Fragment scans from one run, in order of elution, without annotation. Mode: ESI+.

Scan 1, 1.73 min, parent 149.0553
{"mz": [77.0365, 105.0349, 121.9985, 122.0164, 127.0008, 149.0591],
 "height": [0.046, 0.135, 0.051, 0.084, 0.070, 1.000]}

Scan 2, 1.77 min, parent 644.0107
{"mz": [268.9443, 274.8843, 437.9825, 502.9719, 582.0188, 596.6937, 602.0186, 641.0089, 641.5097, 644.0120],
 "height": [0.057, 0.044, 0.068, 0.052, 0.087, 0.061, 0.157, 0.153, 0.084, 1.000]}

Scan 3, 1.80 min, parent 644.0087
{"mz": [217.9091, 602.0277, 622.0140, 639.9584, 640.9519, 641.0000, 641.2161, 641.2831, 641.5106, 644.0106],
 "height": [0.015, 0.023, 0.014, 0.014, 0.029, 0.108, 0.014, 0.023, 0.060, 1.000]}

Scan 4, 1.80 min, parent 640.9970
{"mz": [270.9005, 302.8215, 330.9333, 352.0406, 413.1561, 475.9878, 581.1848, 602.0298, 622.0292, 641.0018],
 "height": [0.145, 0.155, 0.170, 0.185, 0.150, 0.150, 0.160, 0.520, 0.280, 1.000]}

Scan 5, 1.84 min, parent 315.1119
{"mz": [105.0327, 106.0364, 140.0708, 149.0596, 149.8885, 150.0622, 225.9990, 247.0907, 289.0260, 289.9164],
 "height": [0.181, 0.084, 0.047, 1.000, 0.054, 0.342, 0.042, 0.053, 0.053, 0.047]}

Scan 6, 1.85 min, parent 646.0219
{"mz": [81.0322, 337.1064, 420.9352, 491.3652, 507.9732, 534.5575, 548.9815, 557.4780, 642.9966, 644.0112],
 "height": [0.036, 0.124, 0.029, 0.029, 0.028, 0.028, 0.038, 0.033, 0.029, 1.000]}

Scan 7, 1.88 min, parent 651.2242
{"mz": [226.9966, 337.0612, 337.1047, 338.1137, 388.8640, 438.0222, 474.0852, 487.9211, 570.8940, 596.0759],
 "height": [0.086, 0.169, 1.000, 0.111, 0.114, 0.103, 0.122, 0.086, 0.092, 0.092]}

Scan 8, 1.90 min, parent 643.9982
{"mz": [149.0600, 310.9309, 352.0127, 373.6885, 446.0324, 475.0744, 561.9993, 602.0276, 641.0052, 641.5168],
 "height": [0.180, 0.190, 0.204, 0.171, 0.228, 0.171, 0.171, 0.706, 1.000, 0.194]}

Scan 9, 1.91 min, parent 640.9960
{"mz": [241.9842, 247.9465, 260.0380, 329.0070, 427.0261, 503.4943, 511.0344, 533.4837, 602.0239, 641.0003],
 "height": [0.241, 0.375, 0.241, 0.330, 0.259, 0.312, 0.259, 0.268, 1.000, 0.625]}

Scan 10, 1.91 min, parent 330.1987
{"mz": [86.0964, 149.0585, 178.0206, 193.0396, 221.0362, 221.0863, 247.9937, 288.8737, 312.1886, 315.1231],
 "height": [0.111, 1.000, 0.054, 0.061, 0.074, 0.077, 0.081, 0.081, 0.098, 0.064]}

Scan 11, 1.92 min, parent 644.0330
{"mz": [145.0490, 210.9322, 374.9370, 471.7076, 481.9881, 574.5029, 602.0188, 622.0367, 631.4476, 641.0042],
 "height": [0.162, 0.162, 0.212, 0.167, 0.141, 0.182, 0.384, 0.177, 0.152, 1.000]}

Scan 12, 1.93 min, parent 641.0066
{"mz": [245.0194, 247.9379, 410.9170, 412.1539, 437.0967, 441.5089, 589.1203, 602.0199, 603.0156, 641.0026],
 "height": [0.228, 0.247, 0.185, 0.185, 0.241, 0.222, 0.191, 1.000, 0.321, 0.821]}

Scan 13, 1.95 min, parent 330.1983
{"mz": [86.0934, 149.0590, 156.0753, 157.0770, 167.1171, 182.9982, 183.1507, 185.0503, 274.1567, 308.9162],
 "height": [0.111, 1.000, 0.130, 0.074, 0.086, 0.076, 0.227, 0.086, 0.168, 0.080]}

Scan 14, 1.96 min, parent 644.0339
{"mz": [136.0772, 227.9869, 306.9862, 408.2356, 445.4347, 540.0097, 582.0205, 602.0257, 622.0228, 640.9984],
 "height": [0.087, 0.085, 0.092, 0.087, 0.095, 0.147, 0.080, 0.207, 0.147, 1.000]}

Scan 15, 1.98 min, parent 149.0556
{"mz": [90.0174, 105.0344, 109.0740, 130.0833, 137.9884],
 "height": [0.766, 1.000, 0.532, 0.596, 0.532]}

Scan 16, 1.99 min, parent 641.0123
{"mz": [301.1025, 391.1367, 419.1387, 459.9741, 477.9765, 502.8074, 540.0187, 555.3329, 561.3483, 602.0236],
 "height": [0.875, 0.625, 0.687, 0.667, 0.667, 0.708, 0.667, 0.646, 0.854, 1.000]}

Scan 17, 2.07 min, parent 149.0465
{"mz": [86.0183, 99.0051, 105.0314, 120.0247, 124.0399],
 "height": [0.351, 0.286, 1.000, 0.208, 0.377]}

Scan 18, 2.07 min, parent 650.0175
{"mz": [262.9926, 330.0233, 336.8583, 337.1071, 482.7664, 554.9283, 573.8633, 585.6481, 590.2305, 647.0224],
 "height": [0.075, 0.106, 0.093, 1.000, 0.078, 0.084, 0.109, 0.078, 0.075, 0.131]}

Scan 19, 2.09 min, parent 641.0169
{"mz": [227.9924, 248.9835, 271.9592, 301.1701, 322.0782, 373.9775, 463.1785, 492.8369, 542.0148, 602.0222],
 "height": [0.468, 0.435, 0.435, 0.435, 0.452, 0.403, 0.484, 0.645, 0.500, 1.000]}

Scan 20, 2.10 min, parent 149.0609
{"mz": [105.0402, 106.9936, 112.1194, 126.9325, 130.0896, 149.0592],
 "height": [0.158, 0.040, 0.060, 0.062, 0.078, 1.000]}

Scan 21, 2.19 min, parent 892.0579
{"mz": [156.0112, 271.0316, 272.0371, 273.0236, 314.9951, 540.0038, 621.9243, 621.9554, 622.0255, 623.0268],
 "height": [0.137, 0.395, 0.059, 0.052, 0.052, 0.058, 0.062, 0.053, 1.000, 0.122]}

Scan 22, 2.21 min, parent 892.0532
{"mz": [156.0112, 271.0328, 272.0318, 273.0249, 351.9643, 540.0023, 558.0366, 622.0262, 623.0342, 624.0302],
 "height": [0.281, 0.767, 0.116, 0.054, 0.048, 0.064, 0.042, 1.000, 0.109, 0.062]}

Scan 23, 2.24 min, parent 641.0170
{"mz": [184.0513, 190.0292, 294.9333, 346.9895, 416.0099, 526.8830, 536.9804, 552.0596, 602.0212, 620.2451],
 "height": [0.508, 0.397, 0.397, 0.381, 0.460, 0.476, 0.413, 0.444, 1.000, 0.460]}

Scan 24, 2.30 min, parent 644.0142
{"mz": [317.6548, 378.8983, 531.9497, 586.6817, 602.0170, 622.0305, 640.9443, 641.0031, 641.4957, 644.0115],
 "height": [0.039, 0.036, 0.039, 0.040, 0.039, 0.079, 0.041, 0.204, 0.093, 1.000]}

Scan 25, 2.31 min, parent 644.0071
{"mz": [289.9367, 332.0147, 476.9660, 534.5200, 542.0052, 590.4811, 602.0231, 641.0080, 641.5067, 644.0108],
 "height": [0.029, 0.034, 0.034, 0.032, 0.030, 0.034, 0.076, 0.217, 0.051, 1.000]}

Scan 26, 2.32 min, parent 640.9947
{"mz": [103.8922, 274.1754, 314.8319, 327.9547, 378.1794, 413.9806, 511.8451, 542.0016, 582.0066, 602.0181],
 "height": [0.500, 0.727, 0.621, 0.470, 0.515, 0.636, 0.500, 0.485, 0.697, 1.000]}

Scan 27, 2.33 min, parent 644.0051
{"mz": [171.1140, 486.0934, 540.0075, 562.0186, 580.0885, 582.0266, 602.0205, 640.9995, 641.5051, 644.0082],
 "height": [0.032, 0.054, 0.040, 0.046, 0.036, 0.046, 0.125, 0.114, 0.048, 1.000]}

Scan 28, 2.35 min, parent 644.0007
{"mz": [202.9640, 219.0156, 288.9348, 455.9785, 561.6500, 602.0145, 615.5670, 640.9995, 641.4965, 644.0103],
 "height": [0.033, 0.036, 0.031, 0.034, 0.042, 0.037, 0.036, 0.238, 0.076, 1.000]}

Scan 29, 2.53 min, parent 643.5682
{"mz": [145.0247, 189.0117, 231.0860, 247.9291, 337.1183, 402.0775, 458.9939, 481.1658, 602.0356, 641.0054],
 "height": [0.156, 0.182, 0.203, 0.198, 0.255, 0.167, 0.161, 0.203, 0.203, 1.000]}

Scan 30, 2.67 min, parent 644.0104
{"mz": [264.9603, 415.9560, 472.7866, 539.0349, 591.6404, 602.0239, 623.0320, 641.0009, 641.5157, 644.0101],
 "height": [0.047, 0.046, 0.044, 0.047, 0.047, 0.172, 0.066, 0.163, 0.113, 1.000]}

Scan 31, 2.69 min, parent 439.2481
{"mz": [119.0482, 147.0443, 148.0470, 204.1018, 221.1281, 275.1735, 292.1515, 292.2015, 293.2050, 420.5160],
 "height": [0.089, 1.000, 0.112, 0.831, 0.098, 0.150, 0.077, 0.969, 0.202, 0.086]}

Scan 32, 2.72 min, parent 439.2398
{"mz": [147.0448, 201.0598, 204.1029, 205.1072, 274.1893, 275.1761, 292.2026, 293.2060, 422.2043, 439.2436],
 "height": [0.776, 0.144, 0.935, 0.171, 0.078, 0.224, 1.000, 0.213, 0.077, 0.484]}

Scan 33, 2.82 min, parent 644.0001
{"mz": [138.0556, 364.4240, 371.9721, 516.9252, 547.9125, 582.0194, 583.5857, 603.0613, 640.9925, 644.0073],
 "height": [0.063, 0.059, 0.068, 0.089, 0.092, 0.083, 0.067, 0.081, 0.163, 1.000]}

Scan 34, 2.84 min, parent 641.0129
{"mz": [138.0578, 209.0473, 344.8107, 398.1250, 541.9905, 547.1700, 582.0263, 583.0409, 602.0182, 641.0089],
 "height": [0.557, 0.468, 0.418, 0.583, 0.418, 0.570, 0.874, 0.456, 0.797, 1.000]}

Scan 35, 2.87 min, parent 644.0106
{"mz": [290.9245, 479.9789, 563.0189, 602.0237, 602.9963, 622.0299, 635.8916, 641.0009, 641.5052, 644.0059],
 "height": [0.121, 0.136, 0.108, 0.480, 0.118, 0.108, 0.118, 0.276, 0.127, 1.000]}

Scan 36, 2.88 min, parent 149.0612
{"mz": [91.0498, 97.9680, 105.0340, 121.0636, 123.0302, 128.0164, 130.0768, 132.0819, 144.0317, 149.0594],
 "height": [0.062, 0.060, 0.332, 0.060, 0.044, 0.055, 0.053, 0.066, 0.077, 1.000]}

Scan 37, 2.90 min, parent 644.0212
{"mz": [159.0943, 183.1943, 269.9653, 337.1063, 502.0154, 582.0117, 602.0199, 637.9683, 641.0049, 644.0126],
 "height": [0.072, 0.072, 0.068, 0.068, 0.079, 0.077, 0.156, 0.068, 0.582, 1.000]}

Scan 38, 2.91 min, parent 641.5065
{"mz": [170.9097, 205.0127, 209.9098, 291.0266, 297.7128, 540.3236, 582.0088, 599.9371, 602.0122, 614.1884],
 "height": [0.595, 0.762, 0.619, 0.785, 0.714, 0.595, 0.976, 0.714, 1.000, 0.643]}

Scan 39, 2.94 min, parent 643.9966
{"mz": [231.0027, 284.0140, 356.1860, 429.9706, 497.7396, 602.0189, 603.0120, 618.6466, 622.0358, 641.0018],
 "height": [0.206, 0.176, 0.206, 0.182, 0.224, 0.467, 0.200, 0.200, 0.261, 1.000]}

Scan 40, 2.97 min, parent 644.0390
{"mz": [159.0112, 327.0082, 333.1525, 337.1101, 425.8714, 512.8209, 586.3120, 602.0257, 622.0286, 641.0026],
 "height": [0.224, 0.190, 0.184, 0.190, 0.184, 0.207, 0.201, 0.690, 0.345, 1.000]}

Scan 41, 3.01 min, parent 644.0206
{"mz": [382.8335, 479.2174, 520.4451, 528.6767, 602.0194, 603.0112, 622.0292, 638.3340, 641.0010, 642.0197],
 "height": [0.252, 0.210, 0.287, 0.280, 0.587, 0.238, 0.301, 0.252, 1.000, 0.210]}

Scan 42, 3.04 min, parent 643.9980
{"mz": [325.1323, 404.1730, 416.9206, 428.9101, 458.4330, 475.1415, 595.3418, 602.0252, 641.0046, 641.5054],
 "height": [0.138, 0.143, 0.193, 0.143, 0.138, 0.175, 0.161, 0.613, 1.000, 0.281]}

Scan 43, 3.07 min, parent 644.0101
{"mz": [110.0675, 279.8839, 337.0425, 337.1059, 366.3889, 511.3514, 602.0246, 640.9750, 641.5107, 644.0096],
 "height": [0.029, 0.034, 0.033, 0.034, 0.029, 0.034, 0.084, 0.102, 0.034, 1.000]}

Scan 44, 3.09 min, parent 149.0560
{"mz": [78.9970, 88.9539, 90.9749, 105.0327, 109.0279, 122.0195, 124.0134, 129.9666, 130.0809, 149.0597],
 "height": [0.124, 0.063, 0.087, 0.435, 0.063, 0.066, 0.079, 0.071, 0.079, 1.000]}

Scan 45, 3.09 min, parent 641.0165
{"mz": [142.1180, 196.0791, 301.1127, 375.9547, 403.0182, 501.9822, 523.0393, 602.0250, 638.8021, 641.0107],
 "height": [0.252, 0.192, 0.232, 0.271, 0.238, 0.199, 0.344, 0.285, 0.232, 1.000]}

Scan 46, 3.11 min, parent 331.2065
{"mz": [145.0874, 149.0606, 191.2184, 207.0540, 248.0889, 264.0285, 270.1036, 273.0711, 329.1761, 331.2083],
 "height": [0.060, 1.000, 0.096, 0.067, 0.062, 0.089, 0.096, 0.067, 0.134, 0.868]}

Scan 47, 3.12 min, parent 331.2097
{"mz": [149.0603, 150.0632, 169.0855, 208.0345, 221.1523, 242.1138, 264.0742, 284.9117, 329.1863, 331.2103],
 "height": [0.564, 0.034, 0.035, 0.046, 0.040, 0.053, 0.064, 0.033, 0.074, 1.000]}

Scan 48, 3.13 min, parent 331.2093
{"mz": [115.0071, 149.0597, 174.0852, 176.0217, 187.9755, 235.0737, 270.1264, 322.9615, 329.1946, 331.2093],
 "height": [0.027, 0.439, 0.035, 0.028, 0.029, 0.028, 0.028, 0.030, 0.159, 1.000]}

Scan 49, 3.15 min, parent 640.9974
{"mz": [160.9942, 285.0979, 337.1026, 454.0369, 459.9833, 509.6549, 602.0120, 606.4255, 622.0197, 641.0057],
 "height": [0.457, 0.432, 0.432, 0.494, 0.481, 0.444, 0.654, 0.432, 0.568, 1.000]}

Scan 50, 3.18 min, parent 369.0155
{"mz": [98.8572, 218.0303, 224.0433, 226.0026, 265.9428, 271.9348, 338.9764, 349.0034, 350.0054, 367.1432],
 "height": [0.615, 0.462, 0.508, 0.631, 0.754, 0.646, 0.615, 0.492, 0.615, 1.000]}

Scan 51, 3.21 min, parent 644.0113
{"mz": [147.0706, 229.1595, 282.9331, 365.1497, 458.0033, 542.3336, 602.0134, 621.9769, 641.0003, 644.0102],
 "height": [0.037, 0.031, 0.031, 0.034, 0.031, 0.038, 0.078, 0.048, 0.125, 1.000]}

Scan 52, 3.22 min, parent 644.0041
{"mz": [205.1061, 333.0881, 448.4047, 561.1613, 602.0303, 622.0224, 623.6824, 636.5494, 641.0032, 644.0118],
 "height": [0.023, 0.024, 0.027, 0.024, 0.061, 0.027, 0.024, 0.032, 0.173, 1.000]}

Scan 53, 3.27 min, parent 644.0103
{"mz": [93.1202, 248.9208, 264.9381, 327.0513, 485.8596, 496.2383, 535.2614, 582.3455, 641.0027, 644.0057],
 "height": [0.080, 0.049, 0.044, 0.056, 0.047, 0.055, 0.053, 0.061, 0.169, 1.000]}

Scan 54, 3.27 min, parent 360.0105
{"mz": [147.1186, 163.0743, 175.1139, 198.1078, 217.0434, 255.0304, 287.2191, 345.2588, 348.9985, 353.1458],
 "height": [1.000, 0.804, 0.826, 0.696, 0.652, 0.935, 0.739, 0.957, 0.652, 0.652]}

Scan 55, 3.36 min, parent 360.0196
{"mz": [163.0752, 164.0755, 170.9498, 225.1223, 231.0909, 273.2009, 274.1848, 297.9850, 343.1585, 350.0040],
 "height": [1.000, 0.675, 0.333, 0.219, 0.390, 0.293, 0.350, 0.228, 0.236, 0.236]}

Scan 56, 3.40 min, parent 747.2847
{"mz": [255.0054, 353.0481, 360.1509, 433.1740, 434.1779, 435.1764, 443.0445, 622.0274, 662.4601, 699.0984],
 "height": [0.047, 0.055, 0.047, 1.000, 0.228, 0.058, 0.066, 0.103, 0.084, 0.047]}

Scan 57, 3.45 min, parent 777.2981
{"mz": [371.8865, 425.5129, 448.1818, 462.9958, 463.1060, 463.1852, 464.1850, 465.1906, 486.7061, 533.1432],
 "height": [0.026, 0.028, 0.025, 0.026, 0.028, 1.000, 0.253, 0.106, 0.033, 0.035]}

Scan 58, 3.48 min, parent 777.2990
{"mz": [189.0230, 413.0282, 463.0878, 463.1348, 463.1831, 464.1868, 465.1832, 466.1875, 503.0150, 637.1721],
 "height": [0.039, 0.043, 0.041, 0.105, 1.000, 0.296, 0.060, 0.063, 0.044, 0.043]}

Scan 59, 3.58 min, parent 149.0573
{"mz": [80.9903, 105.0291, 105.0719, 128.0564, 138.0314, 139.9795, 141.0099, 144.9833, 149.0604],
 "height": [0.055, 0.077, 0.090, 0.097, 0.123, 0.071, 0.084, 0.152, 1.000]}

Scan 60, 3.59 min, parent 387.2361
{"mz": [105.0738, 228.9114, 243.9405, 247.1727, 316.0773, 353.2461, 369.2545, 371.2593, 385.2974, 387.2331],
 "height": [0.084, 0.084, 0.102, 0.096, 0.102, 0.156, 0.096, 0.108, 0.084, 1.000]}

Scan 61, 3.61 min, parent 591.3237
{"mz": [228.0664, 309.0534, 337.1042, 343.1674, 344.1609, 402.4142, 411.2517, 466.2321, 554.2739, 562.2632],
 "height": [0.142, 0.114, 0.190, 1.000, 0.253, 0.111, 0.111, 0.145, 0.125, 0.128]}

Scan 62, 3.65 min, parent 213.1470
{"mz": [125.9869, 143.9991, 155.0673, 172.9540, 184.1371, 200.0937, 201.0712, 203.0834, 211.1014, 213.1462],
 "height": [0.065, 0.068, 0.070, 0.060, 0.060, 0.080, 0.073, 0.075, 0.100, 1.000]}

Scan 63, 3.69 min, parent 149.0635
{"mz": [105.0351, 105.9616, 109.0959, 132.0038],
 "height": [1.000, 0.354, 0.542, 0.354]}

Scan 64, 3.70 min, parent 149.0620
{"mz": [105.0336, 106.0386, 117.0214, 130.0111, 132.1003, 133.0388, 149.0600],
 "height": [0.149, 0.139, 0.086, 0.055, 0.071, 0.078, 1.000]}

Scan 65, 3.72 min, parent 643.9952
{"mz": [252.9344, 282.8711, 289.8734, 398.8279, 415.0271, 432.9085, 480.0537, 510.0157, 579.0202, 641.0080],
 "height": [0.190, 0.179, 0.173, 0.179, 0.190, 0.173, 0.179, 0.208, 0.190, 1.000]}

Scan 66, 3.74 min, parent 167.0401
{"mz": [84.9602, 102.9695, 107.0483, 124.0856, 125.9867, 143.9791, 143.9979, 150.0641, 161.9866, 162.0117],
 "height": [1.000, 0.342, 0.066, 0.221, 0.322, 0.075, 0.293, 0.086, 0.080, 0.382]}

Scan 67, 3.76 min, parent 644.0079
{"mz": [80.9490, 101.0634, 185.0777, 355.0381, 386.8148, 518.0145, 602.0321, 641.0071, 641.5065, 644.0092],
 "height": [0.063, 0.070, 0.072, 0.057, 0.059, 0.057, 0.090, 0.118, 0.115, 1.000]}

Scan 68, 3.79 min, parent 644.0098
{"mz": [186.0340, 327.1877, 335.1100, 346.2568, 416.0675, 520.9089, 544.0785, 588.1248, 602.0200, 644.0107],
 "height": [0.140, 0.093, 0.090, 0.085, 0.149, 0.093, 0.090, 0.102, 0.114, 1.000]}

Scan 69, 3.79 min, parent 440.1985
{"mz": [116.9577, 149.0567, 168.0324, 177.0558, 178.0579, 191.1161, 283.9690, 323.0844, 338.9830, 380.0255],
 "height": [0.066, 0.068, 0.066, 1.000, 0.205, 0.068, 0.077, 0.118, 0.084, 0.066]}

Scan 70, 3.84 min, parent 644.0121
{"mz": [177.0109, 183.1148, 235.0468, 482.4437, 501.0424, 508.5361, 601.2440, 614.7372, 641.0067, 644.0058],
 "height": [0.086, 0.086, 0.092, 0.129, 0.094, 0.089, 0.108, 0.108, 0.202, 1.000]}

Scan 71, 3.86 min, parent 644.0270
{"mz": [183.9919, 273.1216, 398.0257, 407.0021, 413.2917, 582.9023, 602.0134, 612.4359, 641.0344, 641.5087],
 "height": [0.526, 0.491, 0.562, 0.614, 0.491, 0.649, 0.509, 0.614, 0.755, 1.000]}

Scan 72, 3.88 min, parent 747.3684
{"mz": [171.1211, 227.1393, 337.2531, 355.2639, 356.2706, 373.2738, 374.2681, 391.2875, 622.0408, 643.9988],
 "height": [0.108, 0.097, 0.202, 1.000, 0.276, 0.432, 0.145, 0.170, 0.106, 0.126]}

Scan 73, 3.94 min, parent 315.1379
{"mz": [105.0325, 106.0294, 149.0316, 149.0596, 150.0648, 151.0660, 172.9568, 255.1177, 287.1395, 313.2043],
 "height": [0.304, 0.054, 0.086, 1.000, 0.095, 0.074, 0.049, 0.096, 0.096, 0.068]}

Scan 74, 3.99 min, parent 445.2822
{"mz": [120.0866, 154.0599, 209.1294, 292.9635, 330.2118, 335.2340, 399.4706, 418.8310, 431.9932, 439.2366],
 "height": [0.762, 0.667, 1.000, 0.690, 0.643, 0.667, 0.857, 0.595, 0.667, 0.619]}

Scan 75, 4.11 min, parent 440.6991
{"mz": [99.0461, 145.0236, 146.0318, 158.9774, 162.0072, 177.0535, 274.8998, 280.0331, 293.0489, 439.1734],
 "height": [0.119, 0.103, 0.090, 0.103, 0.090, 1.000, 0.087, 0.087, 0.145, 0.093]}

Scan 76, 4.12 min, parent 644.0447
{"mz": [123.0102, 140.9977, 272.8126, 338.0024, 343.0533, 440.1993, 518.3026, 603.0223, 641.0127, 641.3742],
 "height": [0.478, 0.420, 0.435, 0.420, 0.493, 0.435, 0.478, 0.652, 1.000, 0.478]}

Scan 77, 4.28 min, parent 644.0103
{"mz": [152.9986, 239.0243, 262.0032, 358.9720, 385.9117, 520.8973, 579.5474, 641.3186, 642.5079, 644.0085],
 "height": [0.072, 0.078, 0.087, 0.074, 0.090, 0.072, 0.078, 0.072, 0.112, 1.000]}

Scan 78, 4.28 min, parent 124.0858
{"mz": [83.0624, 124.0866],
 "height": [0.111, 1.000]}

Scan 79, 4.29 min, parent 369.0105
{"mz": [225.0659, 227.9276, 247.9313, 268.3362, 308.1314, 332.9296, 349.0002, 351.0931, 353.9619, 369.0109],
 "height": [0.800, 0.700, 0.875, 0.775, 0.875, 0.725, 0.725, 0.750, 1.000, 0.750]}

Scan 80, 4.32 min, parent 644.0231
{"mz": [175.0885, 234.9999, 252.9941, 334.9429, 417.1326, 562.0112, 584.2665, 595.4330, 601.6808, 641.5035],
 "height": [0.318, 0.245, 0.300, 0.291, 0.273, 0.345, 0.291, 0.291, 0.336, 1.000]}

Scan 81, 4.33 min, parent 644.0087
{"mz": [240.9249, 280.9205, 302.1551, 361.9243, 602.0213, 621.5350, 640.9972, 641.5070, 642.0385, 644.0112],
 "height": [0.041, 0.044, 0.043, 0.044, 0.050, 0.039, 0.191, 0.055, 0.054, 1.000]}

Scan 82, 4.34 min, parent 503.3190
{"mz": [117.0930, 118.0922, 130.0510, 222.9283, 304.9107, 323.0364, 337.0587, 410.2695, 500.7364, 503.3159],
 "height": [0.200, 0.098, 0.108, 0.098, 0.119, 0.115, 0.102, 0.102, 0.105, 1.000]}

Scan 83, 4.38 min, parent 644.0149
{"mz": [136.0730, 257.9251, 294.7313, 305.0426, 342.2016, 397.1749, 530.9948, 533.0718, 640.9954, 644.0132],
 "height": [0.067, 0.072, 0.072, 0.067, 0.072, 0.074, 0.067, 0.067, 0.125, 1.000]}

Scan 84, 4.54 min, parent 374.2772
{"mz": [159.1156, 185.1319, 199.1488, 213.1629, 239.1801, 245.1541, 254.2020, 355.2640, 356.2663, 374.2763],
 "height": [0.059, 0.047, 0.070, 0.058, 0.105, 0.086, 0.051, 1.000, 0.299, 0.098]}

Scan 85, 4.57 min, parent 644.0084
{"mz": [155.0142, 205.0190, 248.0874, 270.0015, 380.6619, 415.3251, 540.6729, 639.0419, 641.0132, 644.0082],
 "height": [0.126, 0.073, 0.110, 0.073, 0.118, 0.073, 0.086, 0.076, 0.094, 1.000]}

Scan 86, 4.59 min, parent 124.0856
{"mz": [84.9555, 88.9540, 96.0602, 97.0750, 124.0857],
 "height": [0.047, 0.059, 0.067, 0.078, 1.000]}

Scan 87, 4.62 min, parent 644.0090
{"mz": [351.9454, 375.2245, 390.9015, 482.9978, 504.9673, 597.2237, 622.0460, 640.9949, 641.0676, 644.0104],
 "height": [0.074, 0.087, 0.076, 0.081, 0.087, 0.076, 0.083, 0.170, 0.074, 1.000]}

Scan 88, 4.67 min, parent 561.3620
{"mz": [141.0153, 199.9959, 238.9799, 254.2090, 285.1521, 329.1569, 338.8270, 339.2282, 515.0252, 561.3618],
 "height": [0.128, 0.096, 0.099, 0.109, 0.096, 0.096, 0.103, 0.106, 0.106, 1.000]}

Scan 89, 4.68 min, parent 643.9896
{"mz": [86.0934, 257.1931, 261.1097, 284.9146, 308.0057, 323.1125, 403.2690, 547.8544, 576.2482, 641.2941],
 "height": [0.674, 0.628, 0.698, 0.698, 0.744, 0.604, 1.000, 0.744, 0.907, 0.651]}

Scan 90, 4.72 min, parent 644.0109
{"mz": [208.0919, 353.0208, 408.1498, 455.0370, 478.9543, 489.8548, 539.2236, 540.9272, 641.0029, 644.0063],
 "height": [0.089, 0.083, 0.080, 0.105, 0.089, 0.086, 0.083, 0.080, 0.141, 1.000]}

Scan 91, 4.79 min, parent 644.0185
{"mz": [83.0852, 179.0076, 191.0780, 280.0447, 294.0095, 319.9963, 505.3958, 534.6334, 624.3380, 644.0109],
 "height": [0.120, 0.062, 0.058, 0.129, 0.064, 0.081, 0.064, 0.073, 0.075, 1.000]}

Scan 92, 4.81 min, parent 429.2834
{"mz": [247.1731, 247.9346, 299.0930, 313.1211, 335.8958, 367.1711, 375.1508, 387.2325, 427.3107, 429.2879],
 "height": [0.066, 0.057, 0.070, 0.068, 0.055, 0.055, 0.060, 0.084, 0.064, 1.000]}

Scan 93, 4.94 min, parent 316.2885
{"mz": [105.0392, 121.1069, 149.0598, 150.0677, 177.1653, 263.2461, 264.2481, 281.2603, 299.2614, 316.2875],
 "height": [0.076, 0.066, 1.000, 0.109, 0.086, 0.078, 0.060, 0.060, 0.099, 0.113]}

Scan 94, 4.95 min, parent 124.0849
{"mz": [123.0884, 124.0396, 124.0865, 124.1134],
 "height": [0.129, 0.095, 1.000, 0.056]}

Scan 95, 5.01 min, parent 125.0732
{"mz": [84.9428, 84.9600, 102.9695, 125.0760],
 "height": [0.262, 1.000, 0.317, 0.429]}

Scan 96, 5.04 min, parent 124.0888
{"mz": [84.9627, 124.0868],
 "height": [0.060, 1.000]}

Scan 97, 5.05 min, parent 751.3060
{"mz": [309.1330, 310.9465, 337.1083, 342.1833, 437.1159, 437.1903, 437.6929, 438.1949, 642.2012, 748.8935],
 "height": [0.066, 0.080, 0.109, 0.070, 0.107, 1.000, 0.066, 0.274, 0.068, 0.086]}

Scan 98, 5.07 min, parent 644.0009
{"mz": [295.1045, 400.8995, 442.9456, 484.7387, 512.1318, 596.3550, 598.2940, 602.0123, 604.4514, 642.3225],
 "height": [0.777, 1.000, 0.777, 0.806, 0.750, 0.750, 0.750, 0.777, 0.777, 0.806]}

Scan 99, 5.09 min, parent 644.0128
{"mz": [196.1053, 218.9253, 337.1031, 461.9279, 462.1805, 465.3824, 471.3273, 559.0352, 626.1174, 644.0101],
 "height": [0.093, 0.093, 0.122, 0.100, 0.090, 0.093, 0.096, 0.093, 0.103, 1.000]}

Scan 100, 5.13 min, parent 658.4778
{"mz": [115.0813, 117.0908, 173.1167, 175.1329, 176.1379, 233.1724, 251.1863, 291.2174, 350.2710, 512.9341],
 "height": [0.117, 1.000, 0.095, 0.536, 0.100, 0.328, 0.112, 0.103, 0.103, 0.095]}

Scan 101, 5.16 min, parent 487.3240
{"mz": [161.0966, 229.9370, 237.0344, 313.2765, 319.0491, 339.1091, 361.1613, 372.0961, 484.3199, 487.3223],
 "height": [0.077, 0.074, 0.085, 0.088, 0.111, 0.122, 0.077, 0.074, 0.074, 1.000]}

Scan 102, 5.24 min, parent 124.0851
{"mz": [84.0443, 107.0610, 124.0864],
 "height": [0.080, 0.094, 1.000]}

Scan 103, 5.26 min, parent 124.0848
{"mz": [82.0710, 83.0599, 84.9591, 88.0251, 97.0764, 111.0174, 117.9357, 124.0873],
 "height": [0.027, 0.057, 0.033, 0.033, 0.025, 0.046, 0.023, 1.000]}

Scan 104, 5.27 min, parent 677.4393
{"mz": [282.9687, 337.1133, 365.0367, 369.2496, 439.4848, 471.1949, 474.8608, 635.0461, 674.4888, 675.3510],
 "height": [0.566, 1.000, 0.547, 0.604, 0.604, 0.566, 0.811, 0.547, 0.566, 0.566]}

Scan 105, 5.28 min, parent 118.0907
{"mz": [96.0077],
 "height": [1.000]}

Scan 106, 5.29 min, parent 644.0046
{"mz": [147.0452, 273.0969, 309.9513, 423.0676, 457.1961, 575.2997, 627.3693, 641.0085, 641.3488, 644.0030],
 "height": [0.081, 0.073, 0.098, 0.101, 0.089, 0.078, 0.101, 0.106, 0.095, 1.000]}

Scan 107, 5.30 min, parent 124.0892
{"mz": [80.0491, 84.0438, 84.9599, 96.0797, 116.9718, 124.0863],
 "height": [0.044, 0.055, 0.033, 0.029, 0.049, 1.000]}

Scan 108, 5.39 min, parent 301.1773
{"mz": [133.0437, 135.1238, 139.0699, 191.0061, 204.1917, 252.2697, 276.1229, 277.1561, 282.2755, 285.0975],
 "height": [0.261, 0.352, 0.466, 0.409, 0.261, 0.261, 0.568, 0.284, 1.000, 0.261]}

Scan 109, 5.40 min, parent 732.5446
{"mz": [108.9557, 117.0886, 175.1339, 176.1353, 233.1774, 285.9484, 599.2312, 715.5096, 716.5283, 732.5382],
 "height": [0.111, 0.211, 0.144, 0.138, 0.107, 0.131, 0.131, 0.124, 0.242, 1.000]}

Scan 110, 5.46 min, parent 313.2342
{"mz": [105.0334, 149.0620, 165.1271, 170.0840, 206.9317, 256.1427, 268.0869, 311.1903, 311.2604, 313.2326],
 "height": [0.200, 1.000, 0.079, 0.061, 0.070, 0.068, 0.068, 0.075, 0.114, 0.331]}

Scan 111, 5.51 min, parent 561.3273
{"mz": [215.9923, 218.9868, 367.0804, 373.0812, 387.4719, 426.8913, 453.0398, 457.2744, 488.9513, 561.3254],
 "height": [0.091, 0.085, 0.110, 0.088, 0.103, 0.103, 0.094, 0.125, 0.091, 1.000]}

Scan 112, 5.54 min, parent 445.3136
{"mz": [155.1453, 165.0403, 219.0286, 267.1634, 274.0103, 303.1459, 317.2030, 395.0998, 403.1274, 445.3153],
 "height": [0.100, 0.119, 0.071, 0.074, 0.077, 0.077, 0.074, 0.090, 0.094, 1.000]}

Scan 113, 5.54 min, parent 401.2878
{"mz": [267.1227, 313.9575, 342.2291, 349.0009, 366.9999, 378.0086, 381.1671, 381.7277, 399.3114, 401.2873],
 "height": [0.042, 0.047, 0.046, 0.041, 0.040, 0.047, 0.050, 0.042, 0.117, 1.000]}

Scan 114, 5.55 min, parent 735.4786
{"mz": [120.0785, 169.0397, 174.1295, 184.0660, 452.8323, 468.1287, 486.0210, 626.0836, 731.5146, 735.4807],
 "height": [0.125, 0.151, 0.151, 0.125, 0.112, 0.172, 0.125, 0.112, 0.116, 1.000]}

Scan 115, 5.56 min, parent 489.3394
{"mz": [155.1099, 213.1281, 242.0284, 277.1049, 299.2050, 305.1345, 320.2494, 426.9547, 487.5526, 489.3388],
 "height": [0.114, 0.121, 0.091, 0.141, 0.095, 0.091, 0.105, 0.131, 0.134, 1.000]}

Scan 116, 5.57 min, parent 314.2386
{"mz": [105.0339, 109.0653, 149.0597, 150.0634, 151.1157, 195.9940, 227.1417, 266.9149, 312.3347, 314.2405],
 "height": [0.123, 0.077, 1.000, 0.145, 0.090, 0.087, 0.077, 0.145, 0.082, 0.230]}

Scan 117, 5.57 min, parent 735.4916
{"mz": [104.0454, 161.0011, 197.0805, 213.0521, 233.1712, 431.0561, 633.4532, 715.1199, 732.0836, 735.4871],
 "height": [0.094, 0.107, 0.113, 0.116, 0.110, 0.132, 0.110, 0.116, 0.123, 1.000]}

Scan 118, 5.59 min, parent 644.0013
{"mz": [174.9688, 272.7405, 369.2052, 403.1034, 508.9499, 540.4810, 582.0318, 628.1169, 641.2966, 644.0104],
 "height": [0.064, 0.046, 0.055, 0.047, 0.051, 0.054, 0.064, 0.055, 0.051, 1.000]}

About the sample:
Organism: Homo sapiens
MS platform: impact
Study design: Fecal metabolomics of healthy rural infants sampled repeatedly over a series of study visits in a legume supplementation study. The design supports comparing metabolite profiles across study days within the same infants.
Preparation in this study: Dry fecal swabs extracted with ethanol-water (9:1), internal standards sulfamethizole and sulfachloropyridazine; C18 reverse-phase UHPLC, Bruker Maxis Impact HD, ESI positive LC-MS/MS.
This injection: method: C18 reverse phase, ESI positive, Maxis Impact HD; material: feces; extract: ethanol-water (9:1); time: day 18; clinical group: healthy
Data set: Malawi Legume Study
